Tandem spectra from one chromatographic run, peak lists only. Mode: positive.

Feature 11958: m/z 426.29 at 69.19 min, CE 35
145.36 / 13.7
165.17 / 7.9
171.22 / 7.3
175.05 / 22.6
176.86 / 8.5
249.40 / 34.2
268.24 / 16.4
279.20 / 14.5
280.16 / 13.2
317.40 / 18.0
338.65 / 7.2
359.04 / 8.5
367.17 / 8.5
368.33 / 26.2
380.46 / 6.9
391.12 / 21.8
408.19 / 100.0
409.28 / 46.7

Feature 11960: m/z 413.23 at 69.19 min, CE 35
179.25 / 47.0
183.12 / 14.0
225.34 / 17.1
240.05 / 18.3
257.22 / 15.3
262.50 / 16.5
272.97 / 24.2
283.25 / 19.6
301.15 / 22.9
319.33 / 11.0
325.47 / 18.8
327.24 / 50.8
329.45 / 17.3
341.17 / 15.0
349.40 / 12.0
372.16 / 12.8
377.48 / 20.6
395.21 / 100.0

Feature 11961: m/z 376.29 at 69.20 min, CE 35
195.11 / 30.2
205.12 / 10.7
226.88 / 10.0
235.14 / 11.9
249.41 / 11.0
299.30 / 13.7
302.58 / 17.7
305.23 / 11.3
309.10 / 30.5
313.11 / 16.7
327.08 / 35.6
332.22 / 15.8
341.14 / 54.6
345.22 / 15.5
358.18 / 55.9
359.03 / 100.0
359.65 / 11.3
367.34 / 21.3

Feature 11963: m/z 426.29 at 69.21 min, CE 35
126.84 / 9.3
171.19 / 23.4
246.93 / 12.1
295.96 / 11.5
324.69 / 16.8
337.37 / 15.4
349.27 / 12.8
366.55 / 11.6
368.01 / 9.2
380.40 / 19.3
384.79 / 25.3
391.03 / 15.8
395.19 / 20.1
396.38 / 14.9
397.48 / 17.6
407.40 / 17.0
408.39 / 100.0
409.44 / 67.9

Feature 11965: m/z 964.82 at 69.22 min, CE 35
281.28 / 34.8
342.53 / 34.8
451.78 / 59.9
899.86 / 100.0

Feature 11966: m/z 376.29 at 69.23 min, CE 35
176.86 / 44.9
180.97 / 24.6
185.38 / 24.9
278.82 / 17.6
291.50 / 28.5
305.10 / 21.7
313.22 / 35.5
314.11 / 14.1
316.10 / 46.7
330.56 / 26.9
340.75 / 20.5
341.41 / 59.5
345.23 / 12.9
358.83 / 100.0
367.35 / 48.8

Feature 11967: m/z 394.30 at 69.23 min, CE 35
239.18 / 5.9
251.39 / 5.4
270.83 / 8.3
293.73 / 7.2
310.75 / 13.2
323.41 / 3.2
328.23 / 10.1
348.10 / 9.6
349.48 / 5.7
377.38 / 100.0

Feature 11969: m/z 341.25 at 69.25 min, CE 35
163.19 / 1.8
211.30 / 2.9
247.67 / 2.0
254.27 / 4.4
271.26 / 1.4
281.15 / 2.9
294.68 / 2.2
295.47 / 1.6
300.40 / 4.7
305.23 / 9.8
323.27 / 100.0
324.25 / 2.3

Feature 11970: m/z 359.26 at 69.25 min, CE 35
194.06 / 1.9
215.15 / 1.6
231.02 / 3.3
245.10 / 1.9
246.09 / 1.4
247.12 / 2.2
251.20 / 8.7
267.43 / 1.2
296.70 / 3.0
299.41 / 1.8
300.92 / 2.7
310.15 / 2.5
313.39 / 8.1
316.15 / 1.7
323.32 / 1.4
332.04 / 6.0
341.24 / 100.0
342.12 / 3.8

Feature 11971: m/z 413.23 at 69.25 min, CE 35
125.06 / 8.5
207.23 / 5.8
213.04 / 9.7
239.22 / 13.9
240.98 / 5.6
243.08 / 13.1
254.93 / 18.0
269.45 / 16.8
297.26 / 18.1
299.33 / 6.3
311.18 / 27.4
319.46 / 17.3
325.52 / 10.0
339.32 / 13.8
367.40 / 18.6
370.98 / 6.3
371.82 / 9.3
395.29 / 100.0

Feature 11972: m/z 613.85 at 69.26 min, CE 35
179.39 / 27.3
328.74 / 25.2
337.78 / 62.2
351.25 / 22.0
425.41 / 24.1
481.41 / 32.5
492.28 / 17.8
507.69 / 38.5
525.18 / 15.8
550.48 / 19.3
553.41 / 100.0
569.45 / 17.0
578.63 / 59.3
579.50 / 20.8
582.66 / 53.3
595.23 / 44.9
596.28 / 13.7
603.96 / 33.4

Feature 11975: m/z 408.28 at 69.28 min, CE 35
247.47 / 12.2
281.81 / 66.3
285.11 / 12.2
286.91 / 13.9
288.37 / 10.0
290.33 / 13.2
319.19 / 10.6
334.11 / 25.4
336.99 / 100.0
341.48 / 14.3
348.89 / 59.9
355.29 / 34.6
356.75 / 18.3
366.85 / 27.8
372.34 / 23.5
373.18 / 64.4
390.36 / 69.6
391.18 / 18.4

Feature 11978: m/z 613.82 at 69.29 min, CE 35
281.31 / 24.3
413.38 / 74.5
441.35 / 100.0
442.01 / 26.0
541.40 / 65.4
553.17 / 98.6
571.04 / 18.8
575.24 / 32.9

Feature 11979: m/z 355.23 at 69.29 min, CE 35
178.84 / 2.0
189.24 / 1.8
225.16 / 6.6
243.14 / 2.9
261.69 / 4.5
266.39 / 1.8
281.24 / 4.3
285.25 / 1.7
293.36 / 2.7
296.33 / 2.6
297.31 / 2.0
313.84 / 35.1
319.16 / 4.3
319.80 / 2.2
323.45 / 1.6
331.23 / 3.5
331.92 / 4.9
337.20 / 100.0

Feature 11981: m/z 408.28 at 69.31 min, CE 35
126.63 / 10.1
191.34 / 17.8
209.14 / 15.1
229.12 / 10.1
241.14 / 24.0
286.92 / 45.7
299.04 / 14.1
313.51 / 30.7
329.26 / 10.1
337.37 / 100.0
338.10 / 24.4
341.58 / 27.0
351.02 / 27.6
355.18 / 56.8
356.89 / 12.9
390.58 / 93.0
398.23 / 18.8
403.02 / 46.5

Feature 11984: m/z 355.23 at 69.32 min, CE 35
216.88 / 1.4
239.06 / 2.3
243.19 / 3.7
245.40 / 2.1
259.80 / 3.6
261.33 / 3.2
277.07 / 4.5
278.64 / 2.5
281.21 / 3.1
295.14 / 4.2
297.02 / 4.5
301.35 / 4.2
311.19 / 1.9
313.78 / 22.7
319.40 / 3.2
325.52 / 2.9
331.70 / 1.8
337.30 / 100.0

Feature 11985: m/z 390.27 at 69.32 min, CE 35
130.87 / 2.2
157.00 / 4.0
167.26 / 3.2
183.01 / 2.5
225.16 / 3.5
255.50 / 4.5
281.22 / 2.3
327.15 / 4.7
337.23 / 10.4
341.28 / 100.0
344.30 / 3.5
349.10 / 3.8
353.07 / 2.4
355.06 / 71.1
355.69 / 5.9
358.96 / 13.6
372.10 / 12.9
373.02 / 39.0

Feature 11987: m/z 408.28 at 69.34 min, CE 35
131.34 / 19.1
242.47 / 12.7
243.48 / 11.0
257.10 / 12.0
271.29 / 14.8
286.85 / 22.6
315.35 / 16.5
323.10 / 13.2
344.75 / 12.2
355.07 / 15.1
359.17 / 20.7
366.03 / 9.2
373.09 / 9.9
377.27 / 9.5
380.51 / 22.1
384.47 / 11.3
390.47 / 100.0
391.20 / 80.1

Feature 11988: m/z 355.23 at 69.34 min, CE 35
170.48 / 1.6
197.11 / 1.9
243.17 / 2.1
255.21 / 1.1
261.44 / 2.0
265.03 / 1.6
267.19 / 1.3
293.32 / 1.3
295.19 / 1.9
309.16 / 1.3
313.18 / 5.6
313.95 / 34.1
319.19 / 3.9
321.40 / 1.4
324.33 / 1.1
331.04 / 2.2
331.85 / 4.2
337.25 / 100.0

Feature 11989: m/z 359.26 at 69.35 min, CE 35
163.07 / 5.8
173.54 / 4.5
217.03 / 5.8
243.07 / 1.4
251.35 / 6.5
255.20 / 1.7
259.17 / 2.2
263.48 / 1.6
265.19 / 2.6
269.57 / 4.2
283.16 / 5.8
296.15 / 2.6
302.83 / 1.6
309.88 / 10.1
313.98 / 3.9
315.45 / 2.9
323.16 / 20.7
341.31 / 100.0

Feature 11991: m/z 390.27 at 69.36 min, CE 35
148.90 / 3.3
190.96 / 6.8
209.16 / 3.3
238.82 / 7.3
253.01 / 4.7
282.17 / 3.3
306.54 / 7.1
317.29 / 3.2
318.16 / 5.6
337.34 / 8.8
341.32 / 100.0
343.91 / 6.9
346.11 / 5.1
355.24 / 63.5
359.09 / 35.7
369.44 / 3.9
372.71 / 50.1
373.38 / 22.7

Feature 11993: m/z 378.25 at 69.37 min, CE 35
126.86 / 9.8
140.94 / 18.5
143.02 / 12.2
144.78 / 30.4
179.59 / 11.2
185.18 / 12.3
216.62 / 21.9
276.85 / 13.2
288.93 / 9.3
291.20 / 10.9
293.32 / 12.2
336.91 / 23.6
343.05 / 57.1
347.71 / 15.4
360.36 / 100.0
361.16 / 70.7
366.70 / 13.1
369.34 / 31.7

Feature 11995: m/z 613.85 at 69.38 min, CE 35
357.37 / 27.2
434.42 / 49.6
443.23 / 100.0
483.20 / 35.4
509.98 / 80.9
548.91 / 22.8
553.48 / 47.0
595.90 / 29.5

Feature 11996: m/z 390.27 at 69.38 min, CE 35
137.04 / 2.2
156.84 / 2.3
169.05 / 2.2
179.19 / 3.3
183.09 / 3.3
191.15 / 2.4
217.16 / 2.5
249.37 / 2.9
291.91 / 2.5
303.14 / 3.8
313.22 / 3.2
323.13 / 4.8
327.24 / 5.3
341.31 / 100.0
355.18 / 22.5
358.91 / 10.4
359.54 / 4.1
372.96 / 35.1

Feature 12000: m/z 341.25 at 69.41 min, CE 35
163.08 / 1.8
165.08 / 1.1
229.26 / 4.3
243.08 / 2.8
247.58 / 7.8
276.12 / 1.5
281.12 / 1.0
293.30 / 1.4
297.28 / 2.5
302.01 / 2.6
307.37 / 5.5
308.34 / 4.3
309.16 / 1.6
325.25 / 100.0

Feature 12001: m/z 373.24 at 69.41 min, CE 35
233.08 / 11.5
245.00 / 11.3
247.38 / 14.2
259.02 / 10.8
261.02 / 12.6
264.23 / 14.1
269.45 / 12.9
271.47 / 17.5
279.41 / 20.3
281.45 / 15.2
299.06 / 10.0
310.25 / 11.0
323.09 / 16.7
327.12 / 13.9
337.38 / 25.0
347.98 / 31.1
355.33 / 100.0
356.21 / 25.2

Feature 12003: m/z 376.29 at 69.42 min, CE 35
156.97 / 26.3
169.08 / 13.2
205.47 / 15.4
225.13 / 16.7
237.42 / 12.7
264.18 / 18.7
273.29 / 12.0
275.98 / 14.0
291.24 / 40.6
312.48 / 14.8
323.08 / 14.1
327.08 / 66.1
330.25 / 13.6
334.99 / 19.6
340.41 / 27.4
341.16 / 66.2
358.10 / 100.0
359.27 / 73.2

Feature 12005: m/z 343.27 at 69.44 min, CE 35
137.13 / 1.8
156.82 / 1.6
175.08 / 1.9
186.64 / 1.3
189.13 / 1.3
223.99 / 1.9
226.87 / 3.6
242.99 / 2.7
244.22 / 1.2
250.75 / 1.1
255.31 / 1.5
281.77 / 1.6
301.19 / 1.5
320.12 / 1.1
325.33 / 100.0

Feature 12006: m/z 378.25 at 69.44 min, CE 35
147.04 / 27.7
169.00 / 13.0
180.97 / 18.5
183.12 / 14.0
197.31 / 25.6
216.29 / 14.1
226.73 / 13.6
289.01 / 33.1
317.23 / 14.5
318.05 / 13.9
328.75 / 14.7
332.23 / 13.4
338.90 / 15.1
341.58 / 16.6
342.59 / 17.8
360.37 / 100.0
361.16 / 59.8
367.31 / 17.4

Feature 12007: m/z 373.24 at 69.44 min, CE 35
137.00 / 31.0
155.10 / 21.1
215.01 / 47.2
225.29 / 16.2
235.07 / 80.8
242.38 / 38.0
255.10 / 26.3
279.32 / 61.2
281.34 / 48.4
299.44 / 23.7
310.05 / 45.2
324.34 / 43.9
329.39 / 21.5
331.30 / 46.9
337.38 / 37.4
342.22 / 25.2
354.67 / 78.5
355.31 / 100.0

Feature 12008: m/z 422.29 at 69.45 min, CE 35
194.97 / 16.8
229.02 / 22.8
257.06 / 19.4
261.31 / 19.4
265.12 / 21.6
271.15 / 15.9
279.29 / 25.2
283.16 / 38.8
285.29 / 13.4
297.22 / 13.6
337.32 / 100.0
355.23 / 44.4
362.38 / 19.1
373.32 / 26.3
386.97 / 19.9
391.13 / 29.7
404.17 / 75.8
405.01 / 33.8

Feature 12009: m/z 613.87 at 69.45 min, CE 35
288.79 / 20.4
406.90 / 31.0
411.16 / 42.9
470.65 / 26.5
479.30 / 18.8
483.39 / 66.6
500.50 / 45.5
507.16 / 36.6
509.52 / 18.0
535.22 / 23.8
539.52 / 28.9
573.24 / 100.0
576.10 / 28.5
577.32 / 36.9
578.30 / 48.7
595.18 / 79.6
596.48 / 47.8
613.79 / 18.4

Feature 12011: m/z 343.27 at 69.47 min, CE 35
146.80 / 1.9
185.01 / 1.2
211.15 / 1.7
213.26 / 1.2
237.06 / 1.1
247.31 / 1.9
249.15 / 1.1
269.17 / 1.5
275.33 / 1.1
280.63 / 1.6
283.49 / 1.3
294.26 / 2.5
301.84 / 2.0
307.27 / 4.2
308.16 / 1.7
311.57 / 2.4
324.27 / 1.4
325.31 / 100.0

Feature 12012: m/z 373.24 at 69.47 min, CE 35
140.78 / 4.4
211.10 / 6.2
228.98 / 6.5
277.10 / 10.1
279.20 / 11.0
281.14 / 5.8
285.23 / 7.1
311.08 / 6.3
327.24 / 8.8
329.46 / 7.3
331.17 / 4.7
337.32 / 16.5
338.09 / 5.3
339.28 / 4.0
344.65 / 6.7
354.44 / 18.9
355.33 / 100.0
356.10 / 13.1

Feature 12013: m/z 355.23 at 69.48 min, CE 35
163.26 / 1.1
169.08 / 1.2
185.30 / 1.8
221.10 / 1.7
223.27 / 1.1
243.13 / 1.9
249.42 / 1.3
271.37 / 1.5
273.56 / 1.2
294.22 / 1.5
299.28 / 1.4
311.10 / 1.8
315.67 / 4.3
321.11 / 3.2
326.48 / 1.3
338.68 / 13.9
339.29 / 100.0
340.17 / 1.6

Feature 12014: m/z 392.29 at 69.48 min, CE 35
120.93 / 27.3
135.20 / 16.9
141.07 / 15.6
144.84 / 17.8
148.99 / 99.4
149.98 / 100.0
167.05 / 27.4
167.72 / 55.3
183.23 / 18.7
261.09 / 25.6
261.81 / 15.6
278.93 / 83.0
279.97 / 64.9
343.14 / 27.2
360.69 / 19.8
361.40 / 33.7
374.29 / 79.3
375.05 / 39.9

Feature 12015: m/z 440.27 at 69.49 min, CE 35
195.15 / 35.4
217.52 / 18.9
224.91 / 34.4
249.00 / 18.0
261.11 / 34.6
281.16 / 18.2
283.15 / 44.6
293.84 / 30.3
295.17 / 61.4
305.22 / 51.2
310.14 / 22.0
353.27 / 29.5
368.12 / 17.1
382.36 / 25.4
397.74 / 45.6
404.78 / 100.0
421.67 / 41.7
422.27 / 81.1

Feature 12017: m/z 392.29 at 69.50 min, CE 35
149.06 / 93.1
149.98 / 56.6
166.99 / 51.3
167.82 / 51.8
209.49 / 37.2
261.12 / 21.6
279.11 / 89.6
279.90 / 100.0
321.25 / 27.7
325.33 / 44.7
333.96 / 32.9
339.13 / 35.2
343.21 / 73.9
357.17 / 47.9
361.17 / 29.7
370.93 / 28.6
374.26 / 68.9
375.13 / 58.2

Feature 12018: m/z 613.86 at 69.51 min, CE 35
299.13 / 61.0
325.79 / 51.4
353.56 / 35.6
365.36 / 61.2
370.20 / 18.1
398.62 / 16.2
413.21 / 25.0
441.25 / 20.0
477.27 / 16.2
512.45 / 27.5
518.10 / 28.0
555.32 / 62.2
569.19 / 32.7
569.97 / 32.1
577.17 / 100.0
578.01 / 42.3
595.31 / 47.9
596.08 / 83.9

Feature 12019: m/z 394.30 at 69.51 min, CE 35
115.04 / 5.2
156.72 / 6.5
200.99 / 8.9
237.22 / 5.0
244.24 / 10.6
248.76 / 4.1
268.14 / 13.1
288.15 / 5.7
301.13 / 3.6
316.06 / 6.6
318.55 / 3.4
320.14 / 5.7
352.80 / 5.4
358.53 / 10.3
376.35 / 28.3
377.31 / 100.0
386.36 / 8.6
392.03 / 4.5

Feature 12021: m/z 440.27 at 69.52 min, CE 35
163.15 / 23.8
174.69 / 12.9
195.11 / 15.0
217.33 / 26.9
229.10 / 41.7
291.23 / 37.1
301.07 / 18.6
310.20 / 39.9
323.28 / 37.3
373.11 / 46.1
394.28 / 19.8
397.70 / 48.4
401.88 / 29.0
404.33 / 40.8
405.16 / 58.1
409.22 / 10.0
410.42 / 100.0
422.63 / 57.5

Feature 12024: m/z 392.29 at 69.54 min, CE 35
139.19 / 35.7
149.08 / 100.0
153.02 / 19.7
167.03 / 67.2
168.06 / 28.4
208.89 / 23.2
260.30 / 73.4
261.77 / 36.4
280.04 / 43.8
281.00 / 30.1
312.96 / 16.7
318.29 / 17.0
343.07 / 75.0
351.20 / 20.9
357.05 / 47.5
361.08 / 31.1
374.10 / 94.8
375.15 / 78.4

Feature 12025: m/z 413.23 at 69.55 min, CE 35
158.99 / 5.8
255.24 / 10.6
257.20 / 5.0
269.17 / 6.0
285.15 / 6.8
291.26 / 4.6
295.30 / 5.1
296.10 / 5.6
297.92 / 5.3
299.30 / 4.6
325.19 / 11.6
327.30 / 6.4
339.16 / 8.9
367.18 / 6.9
371.32 / 7.9
377.16 / 8.7
393.54 / 5.0
395.27 / 100.0

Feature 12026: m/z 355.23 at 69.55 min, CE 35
169.04 / 1.7
203.21 / 2.0
211.16 / 1.3
213.24 / 1.8
216.90 / 1.5
225.07 / 1.5
239.28 / 1.2
263.22 / 2.9
267.01 / 1.3
295.25 / 2.0
311.12 / 2.8
315.16 / 1.1
315.88 / 5.0
321.41 / 4.4
322.21 / 1.4
339.24 / 100.0
340.17 / 1.4
351.24 / 1.4

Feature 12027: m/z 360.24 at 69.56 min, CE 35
123.08 / 10.2
142.96 / 9.8
193.20 / 11.9
219.02 / 14.1
223.44 / 12.5
237.11 / 12.3
243.28 / 9.9
249.23 / 19.8
275.23 / 15.2
289.29 / 13.8
293.04 / 49.4
307.26 / 20.3
311.06 / 22.3
324.94 / 80.0
329.03 / 11.0
342.24 / 100.0
343.04 / 72.9
350.14 / 13.9

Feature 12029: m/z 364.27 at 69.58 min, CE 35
109.20 / 14.7
116.85 / 8.2
124.94 / 9.7
150.80 / 19.1
151.91 / 18.3
206.04 / 6.8
211.20 / 15.1
237.21 / 14.2
270.30 / 15.1
271.44 / 9.1
277.32 / 10.7
286.67 / 38.1
305.33 / 7.3
315.11 / 18.4
320.86 / 9.1
328.93 / 45.0
346.04 / 100.0
347.17 / 40.5

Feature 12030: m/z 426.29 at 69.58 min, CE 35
121.05 / 14.3
221.24 / 14.7
275.93 / 21.0
293.10 / 28.3
295.40 / 13.0
349.29 / 17.4
368.21 / 13.2
373.10 / 26.1
381.94 / 11.7
388.24 / 11.0
389.69 / 11.3
390.67 / 19.6
391.49 / 13.2
396.25 / 11.7
402.99 / 16.8
408.28 / 100.0
409.11 / 12.8
412.86 / 30.4

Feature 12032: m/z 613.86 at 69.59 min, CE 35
368.93 / 20.3
513.39 / 39.6
595.52 / 85.2
596.61 / 100.0

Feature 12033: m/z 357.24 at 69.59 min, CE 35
133.22 / 2.8
142.72 / 1.3
184.83 / 2.2
245.29 / 2.4
257.32 / 1.8
263.32 / 6.0
267.32 / 2.1
290.59 / 1.3
307.63 / 1.3
311.41 / 1.2
312.37 / 1.8
315.60 / 9.2
316.21 / 2.1
321.24 / 5.2
326.39 / 2.6
339.20 / 100.0
340.11 / 3.2
342.11 / 1.9

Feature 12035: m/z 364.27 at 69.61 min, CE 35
140.82 / 13.3
249.45 / 11.2
269.35 / 11.2
279.21 / 11.8
291.12 / 10.5
294.33 / 15.6
297.37 / 18.8
314.49 / 18.2
315.37 / 45.2
323.03 / 50.0
328.16 / 26.6
329.06 / 40.5
337.33 / 10.9
345.08 / 24.5
346.20 / 100.0
347.08 / 60.8
351.22 / 11.7
355.83 / 14.0

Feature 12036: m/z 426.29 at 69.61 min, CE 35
123.42 / 10.6
205.04 / 11.4
209.13 / 14.4
213.34 / 13.2
235.18 / 69.4
237.48 / 16.6
278.28 / 33.6
281.50 / 23.1
309.23 / 12.3
332.24 / 56.9
339.10 / 60.9
366.40 / 34.8
367.64 / 43.7
377.01 / 16.3
389.95 / 8.8
408.25 / 100.0
409.36 / 87.8
417.09 / 57.7

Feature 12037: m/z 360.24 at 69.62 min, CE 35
169.00 / 10.7
210.99 / 13.5
212.95 / 24.7
247.28 / 10.4
251.21 / 17.3
275.23 / 26.1
289.21 / 32.7
293.68 / 11.8
307.34 / 23.3
311.04 / 24.6
322.73 / 11.2
324.58 / 91.0
325.33 / 26.6
329.11 / 23.6
341.40 / 36.6
342.25 / 76.3
343.03 / 100.0
360.43 / 12.0

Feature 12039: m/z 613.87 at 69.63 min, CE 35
192.95 / 28.7
234.37 / 36.9
241.02 / 17.6
315.51 / 24.5
353.16 / 20.3
413.35 / 15.6
422.40 / 34.4
432.15 / 24.7
441.36 / 26.0
463.44 / 48.3
478.26 / 25.4
511.80 / 17.9
517.09 / 15.2
577.23 / 36.5
578.76 / 16.4
595.54 / 100.0
596.21 / 31.8
611.61 / 36.2

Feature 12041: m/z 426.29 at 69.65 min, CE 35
210.70 / 23.4
213.71 / 24.2
221.07 / 48.4
254.85 / 72.6
259.16 / 31.2
304.81 / 74.9
318.07 / 17.7
320.18 / 41.1
324.22 / 51.1
339.27 / 82.2
353.85 / 22.5
390.38 / 31.1
395.11 / 55.3
398.58 / 60.0
407.62 / 52.4
408.48 / 100.0
409.68 / 23.5

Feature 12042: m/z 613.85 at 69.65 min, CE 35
335.06 / 64.0
373.18 / 43.6
423.25 / 32.8
441.46 / 30.1
470.67 / 43.1
485.18 / 100.0
492.49 / 36.8
499.29 / 34.6
533.50 / 49.0
535.27 / 88.3
537.43 / 27.0
551.19 / 36.4
563.85 / 74.0
569.62 / 38.0
594.55 / 31.2
595.17 / 87.4
596.21 / 100.0
604.78 / 58.9

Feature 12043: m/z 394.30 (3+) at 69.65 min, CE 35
113.09 / 6.4
139.14 / 6.0
150.96 / 18.2
165.32 / 5.7
212.77 / 7.7
214.51 / 7.1
219.40 / 10.8
236.12 / 5.7
336.11 / 5.8
340.65 / 7.9
347.96 / 8.3
351.94 / 7.4
352.98 / 11.0
359.07 / 11.2
376.59 / 25.9
377.29 / 100.0
380.42 / 8.3
633.29 / 8.7

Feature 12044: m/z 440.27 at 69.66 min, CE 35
171.03 / 9.3
173.19 / 18.2
185.25 / 10.3
194.89 / 9.3
207.28 / 16.8
216.02 / 12.2
223.06 / 18.7
265.22 / 10.3
318.77 / 15.5
347.79 / 12.0
351.19 / 10.3
353.41 / 35.9
362.15 / 15.3
404.50 / 12.5
422.07 / 100.0
423.41 / 34.4
425.52 / 16.5
431.37 / 37.3

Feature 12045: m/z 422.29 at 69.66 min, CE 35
161.01 / 27.3
193.20 / 19.5
225.27 / 38.8
271.10 / 74.7
279.35 / 46.5
297.19 / 23.2
311.11 / 48.2
319.18 / 47.5
327.70 / 21.3
337.25 / 100.0
355.27 / 80.1
378.13 / 45.6
381.07 / 55.1
386.34 / 20.3
387.06 / 48.6
391.19 / 61.7
404.05 / 99.8
405.15 / 45.4

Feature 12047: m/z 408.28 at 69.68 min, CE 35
158.92 / 8.1
161.14 / 30.8
217.18 / 18.5
241.10 / 5.3
269.26 / 4.8
294.95 / 13.7
301.70 / 9.4
318.93 / 6.8
322.83 / 2.7
351.40 / 4.9
355.47 / 28.0
359.22 / 10.4
371.56 / 15.4
378.91 / 13.9
390.89 / 100.0
391.70 / 19.5

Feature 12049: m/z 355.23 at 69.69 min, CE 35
119.01 / 2.4
149.13 / 2.3
183.26 / 1.4
211.11 / 3.9
217.26 / 1.6
225.10 / 2.9
239.13 / 2.8
253.06 / 1.0
261.40 / 2.8
267.17 / 2.9
281.33 / 3.5
295.41 / 1.4
296.30 / 1.1
297.46 / 1.6
313.69 / 25.3
332.08 / 1.1
337.21 / 100.0
337.87 / 1.6

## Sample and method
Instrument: LTQ-FT (Thermo Fisher Scientific)
This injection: blank injection
Dataset: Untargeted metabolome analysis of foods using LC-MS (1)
